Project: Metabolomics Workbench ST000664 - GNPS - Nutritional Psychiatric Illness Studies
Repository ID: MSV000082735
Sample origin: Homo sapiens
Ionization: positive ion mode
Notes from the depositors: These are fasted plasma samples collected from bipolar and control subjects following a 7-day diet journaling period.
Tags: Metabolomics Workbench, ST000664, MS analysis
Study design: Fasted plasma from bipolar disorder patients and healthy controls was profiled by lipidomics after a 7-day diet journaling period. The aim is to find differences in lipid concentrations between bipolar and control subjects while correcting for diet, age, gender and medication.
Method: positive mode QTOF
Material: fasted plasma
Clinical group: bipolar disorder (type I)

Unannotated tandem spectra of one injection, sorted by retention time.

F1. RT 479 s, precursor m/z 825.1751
184.073, 100; 813.682, 42; 814.686, 34; 825.165, 20; 765.595, 19; 641.601, 15; 776.595, 12; 777.593, 11; 766.591, 10; 652.597, 8; 185.076, 7; 642.602, 5; 653.599, 4; 766.553, 4

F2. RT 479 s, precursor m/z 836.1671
777.592, 100; 776.587, 96; 652.596, 87; 653.602, 50; 184.074, 6; 836.164, 4

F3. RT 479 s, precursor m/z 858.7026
800.649, 100; 184.073, 11; 675.538, 4; 799.504, 3

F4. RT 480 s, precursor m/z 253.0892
195.037, 100; 116.968, 76; 59.063, 39; 253.090, 9; 134.979, 6

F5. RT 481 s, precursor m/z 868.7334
810.596, 100; 184.072, 66; 808.690, 8; 185.078, 6; 792.656, 6; 808.509, 5; 810.676, 4; 808.717, 4; 808.662, 4; 186.072, 4

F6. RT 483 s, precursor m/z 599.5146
599.518, 100; 59.062, 30; 564.508, 4; 313.290, 4; 582.514, 4; 326.287, 1; 138.139, 1

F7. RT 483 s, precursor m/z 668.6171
668.618, 100; 100.113, 40; 651.424, 7; 608.446, 5; 608.463, 4; 83.088, 4; 650.646, 4; 295.196, 3; 296.206, 3; 311.303, 3; 296.221, 2; 385.262, 2; 323.226, 2; 283.257, 2; 633.556, 2; 74.062, 2; 369.349, 1

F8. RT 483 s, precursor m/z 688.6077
653.567, 100; 671.566, 25; 579.531, 18; 415.343, 15; 341.306, 14; 339.290, 14; 313.274, 13; 387.310, 12; 389.305, 7; 315.269, 4

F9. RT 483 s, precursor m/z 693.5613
693.558, 100; 633.474, 24; 321.212, 16; 377.233, 4; 295.193, 4; 576.573, 3; 339.222, 3; 594.581, 2; 437.327, 1; 573.441, 1; 576.598, 1; 576.557, 1; 264.263, 1; 236.236, 1; 369.230, 1

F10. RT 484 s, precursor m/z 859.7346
801.683, 100; 859.725, 22; 184.073, 19

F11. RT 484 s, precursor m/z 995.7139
801.683, 100; 995.710, 24; 184.073, 14

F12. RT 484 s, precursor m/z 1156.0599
858.661, 100; 551.502, 87; 587.553, 47; 552.499, 43; 1138.812, 40; 823.657, 36; 859.152, 35; 1137.771, 29; 552.528, 29; 858.163, 23; 858.132, 21; 1120.779, 14; 820.678, 14; 560.478, 14; 586.520, 13; 586.554, 13; 1156.075, 12; 617.492, 12; 1138.774, 12; 825.667, 11; 823.689, 11; 801.686, 10

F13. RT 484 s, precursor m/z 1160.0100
591.495, 100; 618.513, 27; 619.512, 13; 617.513, 11; 564.459, 11; 565.442, 11; 863.138, 8; 564.430, 8; 823.665, 7; 824.664, 6; 862.651, 6; 899.653, 6; 900.659, 5; 862.196, 5; 831.633, 5; 823.638, 4; 862.687, 4; 862.153, 4; 863.175, 3

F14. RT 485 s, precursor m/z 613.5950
578.520, 100; 340.293, 42; 313.274, 36; 314.278, 36; 339.289, 33; 596.533, 9

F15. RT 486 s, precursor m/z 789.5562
195.036, 100; 184.073, 56; 789.551, 18; 185.077, 5; 116.968, 5

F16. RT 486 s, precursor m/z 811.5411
793.672, 100; 617.509, 89; 631.622, 43; 217.018, 35; 184.074, 29; 262.253, 13; 613.611, 10; 263.256, 8; 630.615, 7; 752.580, 5; 649.643, 4

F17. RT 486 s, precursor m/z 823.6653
823.661, 100; 764.590, 28; 640.596, 14; 821.025, 1

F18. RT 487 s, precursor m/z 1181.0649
612.557, 100; 577.520, 86; 551.496, 67; 823.657, 41; 871.130, 39; 1181.080, 29; 339.297, 27; 586.527, 22; 1163.768, 21; 824.656, 17; 1145.777, 16; 313.271, 16; 813.705, 14; 838.675, 11; 802.686, 10; 370.351, 9; 612.524, 9; 339.280, 9; 595.539, 9; 551.529, 9; 823.636, 7; 640.641, 6

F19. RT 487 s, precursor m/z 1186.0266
617.505, 100; 591.487, 33; 645.533, 3

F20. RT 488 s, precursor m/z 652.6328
652.628, 100; 617.548, 21; 355.286, 16; 59.063, 11; 634.615, 8; 547.472, 6; 379.278, 5; 337.271, 5; 407.313, 4; 435.347, 4; 575.506, 3; 339.288, 3; 519.438, 3; 353.267, 3; 576.560, 2; 603.539, 1; 576.580, 1; 263.237, 1; 635.574, 1; 264.268, 1; 409.339, 1; 309.275, 1

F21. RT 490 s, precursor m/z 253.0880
195.037, 100; 116.968, 76; 59.063, 47; 253.090, 10; 134.979, 7; 152.989, 3; 88.938, 3

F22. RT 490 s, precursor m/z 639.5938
604.536, 100; 340.293, 30; 339.289, 26; 622.549, 5; 342.309, 4; 341.306, 4; 338.274, 3; 337.274, 3

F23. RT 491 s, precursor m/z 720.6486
720.644, 100; 579.535, 51; 603.592, 36; 100.113, 27; 184.072, 8; 621.599, 6; 660.496, 6; 262.254, 6; 602.575, 4; 263.256, 3; 321.214, 3; 621.620, 3; 399.322, 3; 585.591, 3; 660.540, 3; 83.086, 3; 319.194, 2; 322.228, 2; 685.603, 2; 621.631, 2; 660.461, 2

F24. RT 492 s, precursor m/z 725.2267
725.225, 100; 621.038, 58; 643.532, 32; 427.020, 21; 603.029, 20; 59.063, 19; 427.003, 10; 449.000, 7; 542.499, 6; 665.010, 5; 577.536, 5; 426.981, 3; 232.978, 2; 708.492, 2; 324.910, 2; 195.039, 2; 665.522, 2

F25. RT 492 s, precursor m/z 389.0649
195.036, 100; 116.968, 30; 371.056, 20; 389.066, 6; 134.978, 5

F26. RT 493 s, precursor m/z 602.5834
602.582, 100; 567.524, 62; 262.252, 34; 550.622, 14; 584.582, 9; 329.295, 5; 280.268, 5; 343.310, 5; 300.261, 4; 314.272, 4; 585.529, 4; 315.284, 3; 572.585, 3; 328.299, 3; 385.331, 3; 342.310, 2; 566.503, 2; 328.281, 2; 301.268, 2; 264.276, 2; 327.291, 2; 250.255, 2

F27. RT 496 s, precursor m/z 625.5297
625.526, 100; 221.084, 15; 195.029, 12; 237.079, 11; 207.039, 11; 59.060, 9; 608.227, 8; 543.320, 8; 222.085, 7; 295.105, 6; 543.822, 6; 116.967, 5; 295.098, 4; 59.066, 2; 282.052, 1

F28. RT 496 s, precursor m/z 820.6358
762.592, 100; 184.074, 67; 186.077, 23; 185.075, 17; 761.567, 16; 762.639, 16; 803.680, 13; 637.632, 11; 761.624, 10; 802.667, 10; 816.714, 9; 760.588, 9; 187.079, 9; 765.578, 7; 818.720, 7; 815.737, 7; 803.702, 7; 778.607, 6; 762.540, 6; 815.690, 6; 817.702, 4; 767.645, 4

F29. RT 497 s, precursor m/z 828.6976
828.688, 100; 810.679, 36; 184.073, 19; 648.626, 14; 630.617, 12; 264.270, 5; 816.698, 3; 817.699, 2; 815.697, 2; 618.615, 2; 632.630, 2; 818.715, 2; 185.077, 1; 666.637, 1

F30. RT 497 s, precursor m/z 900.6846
900.676, 100; 842.707, 16; 841.602, 12; 184.072, 6; 840.678, 3; 717.602, 2; 840.718, 2; 841.729, 2; 842.643, 2; 837.691, 2; 897.800, 1; 878.731, 1; 780.619, 1; 717.638, 1; 829.702, 1; 839.705, 1; 897.862, 1; 841.674, 1; 781.617, 1

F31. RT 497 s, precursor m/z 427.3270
427.327, 100; 418.321, 22; 162.946, 12; 264.268, 10; 222.017, 3; 406.331, 2; 295.201, 2; 118.919, 2; 136.930, 2; 232.994, 2; 397.800, 1; 240.027, 1; 86.101, 1; 195.039, 1; 180.962, 1; 344.987, 1; 67.055, 1; 286.692, 1; 402.404, 1; 184.081, 1; 264.298, 1

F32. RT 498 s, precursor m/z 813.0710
184.073, 100; 809.638, 10; 788.623, 6; 795.677, 5; 787.659, 5; 794.664, 4; 794.703, 4; 810.635, 3; 808.577, 3

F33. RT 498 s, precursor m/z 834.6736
834.672, 100; 776.652, 6; 805.137, 5; 632.629, 5; 614.623, 5; 184.074, 2; 794.567, 2; 518.865, 1; 831.987, 1; 805.634, 1; 361.272, 1; 392.390, 1; 474.377, 1; 768.545, 1; 815.705, 1; 816.713, 1; 815.673, 1; 832.673, 1

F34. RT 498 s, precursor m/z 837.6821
837.676, 100; 778.605, 30; 654.614, 15; 834.999, 1

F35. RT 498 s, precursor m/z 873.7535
815.696, 100; 184.073, 19; 873.750, 13

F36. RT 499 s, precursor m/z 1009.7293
815.698, 100; 1009.728, 21; 184.073, 14

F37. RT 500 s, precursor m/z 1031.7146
837.680, 100; 1031.708, 19; 778.605, 13; 654.611, 4

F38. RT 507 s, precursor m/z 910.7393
852.680, 100; 910.731, 15; 184.074, 8; 492.376, 7

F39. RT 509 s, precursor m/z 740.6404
467.371, 100; 551.504, 50; 680.531, 39; 439.337, 20; 495.402, 10; 619.526, 7; 453.361, 7; 341.299, 6; 705.633, 6; 565.522, 5; 681.542, 5; 361.276, 4; 620.540, 3; 369.347, 3

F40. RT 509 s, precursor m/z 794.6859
794.680, 100; 195.036, 33; 196.039, 15; 184.073, 13; 264.268, 11; 197.041, 5; 614.631, 5; 494.393, 3; 116.967, 3; 614.603, 3; 632.642, 3; 535.438, 2; 252.265, 2; 495.391, 2; 616.640, 1; 734.458, 1; 653.543, 1; 605.540, 1; 198.044, 1

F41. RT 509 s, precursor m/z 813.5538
619.525, 100; 184.074, 87; 795.690, 82; 217.018, 63; 633.635, 32; 813.542, 23; 264.270, 13; 615.626, 10; 265.271, 6; 632.631, 6; 651.651, 3

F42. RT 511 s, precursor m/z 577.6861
575.671, 100; 313.290, 74; 195.030, 73; 384.238, 61; 196.043, 44; 265.275, 34

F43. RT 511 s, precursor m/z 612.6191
577.515, 100; 339.289, 51; 313.274, 42; 264.269, 42; 595.528, 8; 265.252, 4; 579.532, 4; 594.606, 3

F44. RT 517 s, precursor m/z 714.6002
714.601, 100; 369.351, 96; 697.603, 22; 679.589, 13; 341.310, 12; 413.330, 12; 551.501, 9; 229.190, 6; 645.541, 6; 367.336, 5; 243.206, 4; 646.553, 4; 161.132, 4; 147.115, 4; 257.227, 4; 313.277, 3; 295.230, 3; 679.618, 3

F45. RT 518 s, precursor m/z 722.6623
722.660, 100; 100.113, 38; 369.354, 22; 662.512, 20; 321.210, 9; 282.279, 8; 607.561, 6; 705.481, 4; 323.227, 4; 605.608, 4; 687.568, 3; 83.087, 3; 705.532, 3; 322.206, 3; 59.062, 2; 432.346, 2; 378.230, 2; 581.566, 1; 322.223, 1; 452.250, 1; 324.240, 1

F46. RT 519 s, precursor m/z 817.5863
195.036, 100; 184.073, 95; 817.594, 41; 185.076, 22; 186.075, 7; 116.969, 5; 759.581, 5; 799.678, 4

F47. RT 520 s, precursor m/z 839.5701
645.539, 100; 839.573, 62; 217.017, 35; 780.609, 14; 184.072, 4; 656.625, 3

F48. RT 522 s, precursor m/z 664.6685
664.665, 100; 646.638, 27; 59.062, 12; 629.540, 7; 647.547, 5; 279.290, 5; 608.403, 4; 496.268, 4; 552.331, 4; 628.621, 3; 278.284, 3; 606.611, 2; 369.360, 2; 551.331, 2; 280.295, 1; 440.197, 1; 605.064, 1; 217.018, 1; 411.043, 1; 644.640, 1; 265.285, 1; 647.433, 1

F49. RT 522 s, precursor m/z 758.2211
758.221, 100; 184.073, 42; 281.050, 18; 503.107, 14; 341.017, 8; 355.071, 8; 429.089, 7; 415.038, 7; 221.084, 4; 756.130, 2; 326.967, 2; 147.066, 2; 429.106, 2; 207.029, 2; 299.061, 1

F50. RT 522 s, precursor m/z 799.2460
411.046, 100; 217.018, 59; 605.073, 33; 587.063, 6; 799.248, 3

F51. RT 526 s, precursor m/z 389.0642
195.036, 100; 116.968, 30; 371.053, 21; 389.066, 8; 134.979, 4

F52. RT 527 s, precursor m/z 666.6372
648.622, 100; 369.347, 92; 666.634, 83; 631.554, 74; 648.645, 37; 264.266, 29; 252.271, 21; 658.604, 20; 630.618, 19; 649.620, 18; 367.309, 15; 311.294, 15; 658.630, 12; 367.330, 10; 649.369, 7; 339.276, 7; 652.193, 6; 630.594, 5; 618.606, 5; 337.295, 5; 313.273, 5; 339.297, 5

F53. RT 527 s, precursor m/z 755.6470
755.641, 100; 695.514, 15; 695.543, 12; 59.063, 11; 482.389, 11; 695.485, 10; 668.644, 8; 323.234, 8; 696.539, 7; 635.485, 5; 635.496, 4; 697.555, 3; 697.607, 3; 696.496, 3; 635.456, 3; 738.613, 2; 580.549, 2; 552.520, 2

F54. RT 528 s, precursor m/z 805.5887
184.074, 100; 429.250, 58; 430.247, 50; 788.577, 38; 359.314, 35; 745.518, 31; 341.308, 27; 746.459, 26; 342.305, 26; 360.325, 25; 195.038, 19; 343.316, 16; 428.240, 15; 185.075, 14; 361.319, 13; 486.372, 10; 622.476, 9; 361.337, 9; 745.471, 8; 622.502, 8; 360.304, 7; 484.379, 7

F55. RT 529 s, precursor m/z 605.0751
217.017, 100; 411.046, 97; 605.071, 11

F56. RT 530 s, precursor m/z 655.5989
620.567, 100; 655.605, 68; 59.063, 24; 638.306, 16; 341.301, 9; 381.328, 8; 342.324, 5; 619.552, 4; 354.311, 4; 314.277, 4; 353.310, 4; 342.298, 4; 237.084, 4; 382.351, 3

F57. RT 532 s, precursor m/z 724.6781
724.678, 100; 100.113, 52; 664.521, 23; 323.226, 9; 324.229, 9; 83.087, 3; 663.526, 2

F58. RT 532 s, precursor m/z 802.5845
427.250, 100; 359.316, 81; 341.307, 53; 184.073, 33; 571.470, 31; 802.587, 29; 599.509, 19; 785.574, 16; 267.269, 13; 483.392, 12; 491.407, 6; 573.487, 6; 742.485, 4; 575.527, 4; 185.078, 4; 609.576, 3; 608.566, 3; 784.675, 3

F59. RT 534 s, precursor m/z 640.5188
605.549, 100; 622.635, 89; 341.305, 30; 607.568, 16; 285.299, 11; 339.293, 11; 621.626, 8; 604.628, 7; 605.609, 7; 339.281, 7; 640.513, 5; 267.293, 5; 623.631, 4; 621.796, 4; 286.302, 4; 623.291, 3; 623.340, 3; 620.623, 3

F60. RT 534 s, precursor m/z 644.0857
608.565, 100; 342.309, 45; 609.573, 44; 341.305, 37; 607.563, 5; 343.311, 4; 626.579, 4
